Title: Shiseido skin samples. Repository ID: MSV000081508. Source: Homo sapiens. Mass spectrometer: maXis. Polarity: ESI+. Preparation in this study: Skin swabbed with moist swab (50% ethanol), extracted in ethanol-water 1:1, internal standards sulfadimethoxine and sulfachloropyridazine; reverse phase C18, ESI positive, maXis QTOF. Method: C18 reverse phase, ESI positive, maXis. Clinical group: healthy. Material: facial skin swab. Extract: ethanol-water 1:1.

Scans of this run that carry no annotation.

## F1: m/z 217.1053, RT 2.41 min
156.9460 4
157.0391 4
157.0856 7
162.9322 9
175.9446 1
188.9719 3
192.9676 5
198.9569 10
199.0293 4
217.1041 100

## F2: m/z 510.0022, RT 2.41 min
236.9590 15
245.9328 17
271.1848 13
341.9388 16
354.3539 12
365.1100 16
372.1469 12
386.4719 13
396.8589 17
401.2785 11
414.9801 14
459.8217 13
461.1653 20
480.4857 19
497.6901 14
498.4929 74
498.5609 25
498.9963 21
499.4925 20
507.5016 100
508.0003 21
510.0039 19

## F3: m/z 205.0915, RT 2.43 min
89.0603 1
105.0373 1
113.0606 1
139.0535 3
145.0198 1
148.0607 2
158.0066 1
161.0648 12
163.0283 1
167.9666 1
174.0760 1
176.0209 1
181.0158 1
181.0325 1
183.0784 20
188.9726 1
189.0415 4
190.0488 1
193.9461 1
196.0845 1
205.0909 100

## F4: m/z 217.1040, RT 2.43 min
165.9308 13
174.9766 7
175.0570 7
181.9040 10
188.0667 7
196.0191 8
198.9569 13
215.0956 7
217.1064 100

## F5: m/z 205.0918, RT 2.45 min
139.0518 2
145.0188 1
152.0593 1
161.0648 7
163.0278 1
174.0728 1
181.0396 1
183.0784 18
189.0420 2
205.0910 100

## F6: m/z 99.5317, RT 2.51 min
79.0161 93
80.9945 18
87.9998 4
88.0228 100
88.0672 16
97.0135 22
97.0281 89

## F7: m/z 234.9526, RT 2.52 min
149.0444 9
162.9214 11
184.9433 9
194.9481 8
210.9906 9
211.9571 10
216.9399 17
216.9714 8
234.9503 100

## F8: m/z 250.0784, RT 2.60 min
158.9293 6
170.1385 9
191.1043 100
192.1164 11
193.0563 10
194.9082 16
194.9442 12
194.9988 8
200.9419 10
203.9089 8
213.9600 6
227.9761 8
228.0665 6
229.9021 7
230.9327 12
231.0165 9
231.0437 6
231.9258 8
232.9300 12
234.8799 8
234.9510 10
238.8897 7

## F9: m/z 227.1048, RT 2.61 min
85.0999 14
105.0715 6
115.9543 9
133.0979 6
151.1130 9
161.0648 22
176.9807 6
182.0681 9
183.0767 18
183.1021 2
186.9362 7
187.0262 8
190.9418 7
195.9410 11
200.9454 8
200.9817 9
205.0917 51
209.1425 2
209.9549 8
210.1499 10
227.1050 100

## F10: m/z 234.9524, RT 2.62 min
172.9381 9
178.9398 10
181.0412 3
183.8791 3
196.9257 10
198.9252 16
202.1446 7
202.9906 8
216.9386 8
217.2010 9
218.9339 3
224.0808 5
234.9506 100

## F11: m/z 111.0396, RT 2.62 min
74.9714 29
87.0036 39
88.0258 100
88.0430 27
91.0255 30
97.0322 32
98.0333 49
101.9989 6

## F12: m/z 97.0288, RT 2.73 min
93.4413 100

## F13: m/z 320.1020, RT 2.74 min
154.9587 31
160.0873 39
181.0504 32
181.0879 41
187.0745 76
197.8825 33
220.1096 38
223.9352 59
230.0668 32
232.9333 66
233.0723 35
243.8917 45
249.0504 32
271.1044 31
279.0942 32
290.8976 40
297.8905 31
299.8993 65
301.0624 59
302.0719 29
313.0977 36
320.0984 100

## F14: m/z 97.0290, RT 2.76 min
79.0206 100

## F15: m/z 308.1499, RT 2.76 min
181.0486 6
185.9032 4
189.0428 3
201.0967 3
209.0531 4
219.0935 3
222.8881 5
223.8808 5
226.0420 4
245.8688 5
249.2000 3
251.0863 5
268.9654 5
279.8863 4
285.9274 4
286.1378 11
287.1386 4
289.1074 3
290.9249 4
298.2799 4
306.1787 3
308.1483 100

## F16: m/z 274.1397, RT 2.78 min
132.0550 13
174.0825 8
177.1126 18
193.0684 17
203.8556 15
206.0930 12
230.8812 10
234.9531 19
236.9498 10
238.9533 10
243.9516 7
250.1241 12
251.1110 10
252.9561 7
254.9321 7
254.9617 17
263.1023 17
263.9080 9
265.1635 11
268.9475 9
272.1331 30
274.1376 100

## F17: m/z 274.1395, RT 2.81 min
123.1197 36
133.0871 36
151.0394 29
185.8990 50
193.0604 24
194.9042 49
198.9353 24
215.9265 35
219.0804 65
221.9319 40
230.9302 72
232.9258 29
234.9403 27
252.9618 100
254.8760 23
254.9637 26
256.8946 40
258.2592 53
262.0156 33
263.1168 25
271.9228 53
274.1386 50

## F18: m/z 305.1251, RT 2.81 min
98.9769 95
151.0809 69
181.0377 73
196.0207 69
204.8697 59
204.9026 64
214.9269 63
217.0916 76
231.0553 36
233.0650 62
240.8992 63
251.0796 91
251.9031 100
252.8725 58
258.0865 83
267.9146 63
268.8872 80
268.9207 85
272.9312 71
280.9185 65
282.1145 50
286.9452 68

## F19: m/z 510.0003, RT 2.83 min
218.9778 8
321.9290 17
330.9589 6
334.9819 9
338.8145 7
339.3882 8
395.4769 12
400.7914 7
411.0206 8
444.2261 7
450.8285 10
451.4831 10
453.9577 13
479.8005 7
483.9476 7
498.4926 81
498.6546 9
498.9880 29
507.3485 7
507.5022 100
507.8065 7
508.0044 26

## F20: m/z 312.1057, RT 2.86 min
123.0759 24
124.1183 23
167.0632 32
175.0076 22
181.0418 47
187.0736 34
212.9219 27
223.9274 29
240.8888 26
258.8955 64
260.0077 22
269.0491 34
273.0691 26
276.9066 100
278.0619 29
278.9467 24
282.9348 22
293.1895 35
294.9207 68
303.0978 28
306.9363 21
308.9185 29

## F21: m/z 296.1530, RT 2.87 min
83.0856 7
151.0444 7
158.9981 6
159.0669 6
181.0564 6
193.0664 4
197.8811 6
204.8776 9
208.8781 6
211.9921 7
219.0753 7
243.1579 5
267.9165 8
267.9489 4
270.9128 7
271.0759 7
272.0616 6
276.9294 5
278.8894 5
281.0965 5
286.0750 6
296.1510 100

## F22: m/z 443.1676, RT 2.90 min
279.0880 5
290.8975 5
300.8280 5
304.8598 7
345.8707 9
351.2123 8
356.1895 5
360.8773 7
369.8388 9
370.9505 6
377.3372 7
387.0895 8
392.8294 6
400.1376 4
402.2361 12
404.8564 5
414.8383 4
424.8376 5
425.8217 4
426.8488 9
440.8312 6
443.1667 100

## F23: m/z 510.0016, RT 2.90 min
229.9215 8
236.9614 6
297.0976 9
300.0702 7
310.8524 6
386.9775 6
393.0411 6
395.0793 7
424.9748 6
442.9860 6
453.2527 6
453.9434 8
453.9822 7
454.9152 6
460.5175 6
498.4930 58
498.6632 6
499.4875 7
507.4988 100
507.8265 5
507.9969 17
508.0753 7

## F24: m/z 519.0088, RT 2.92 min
95.0847 11
170.9738 8
317.9473 8
372.8723 8
374.8021 9
377.8879 8
417.7816 10
418.1457 12
451.4814 21
453.9482 7
459.2682 8
468.7838 14
470.8334 10
488.8814 7
498.4898 43
498.9912 27
499.3062 9
507.5019 100
507.9966 7
508.8304 11
513.5274 8
517.0447 15

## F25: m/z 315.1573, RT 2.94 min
89.0623 4
134.0969 2
171.0325 2
177.1177 3
189.0430 6
193.0653 2
204.8780 3
207.0582 5
208.0648 2
218.0997 9
225.0476 4
227.1005 5
233.0692 10
240.1166 4
245.8726 2
271.1304 4
277.0970 8
293.1467 9
306.1539 3
307.0932 2
308.1685 3
315.1569 100

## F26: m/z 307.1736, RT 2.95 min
87.0464 54
89.0590 42
133.0760 54
212.9233 65
213.8820 52
219.0835 36
221.1417 46
234.0764 44
258.7646 32
258.9048 67
260.9155 28
282.9083 42
286.9776 47
287.1441 40
288.8930 34
288.9378 64
290.8905 34
296.6853 100
299.0858 27
299.8948 69
300.9050 72
305.1534 53

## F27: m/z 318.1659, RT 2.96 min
167.0676 10
212.9227 16
223.9321 11
230.1462 9
232.9341 25
236.8705 16
239.9308 12
241.9387 11
250.9344 17
260.9207 10
287.0027 15
290.8976 16
292.9283 9
298.8885 10
299.9004 12
306.8826 15
307.1783 9
308.1376 10
315.6575 13
316.1573 20
316.6591 13
318.1628 100

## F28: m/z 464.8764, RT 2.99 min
113.0969 45
115.0769 42
298.8454 40
312.3874 36
320.8848 38
332.8603 70
339.8900 49
350.8717 96
356.8087 50
368.9024 51
369.8722 36
373.9315 49
374.8080 43
375.8302 38
390.6984 43
392.8173 48
394.8392 38
395.8143 38
410.8393 43
428.8446 69
428.8735 41
446.8561 100

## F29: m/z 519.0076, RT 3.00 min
132.1071 18
198.9018 14
283.0815 17
321.9312 21
322.9217 13
375.8813 22
386.4729 31
391.7415 14
395.4753 14
419.7697 20
438.8425 19
450.8145 34
451.5051 14
453.9462 48
464.8093 18
483.0370 23
498.4878 48
499.0069 24
502.3129 21
507.4936 100
507.6153 17
508.0335 22

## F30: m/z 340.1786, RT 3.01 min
240.8348 3
245.8740 2
251.9832 2
253.9291 2
274.8973 2
284.8417 3
286.0055 2
295.1857 2
299.9127 2
302.8893 3
303.1111 2
310.9108 4
312.0769 2
314.3722 3
316.8965 3
331.3801 2
337.6644 6
337.7364 2
338.1692 4
338.1996 2
338.6770 4
340.1780 100
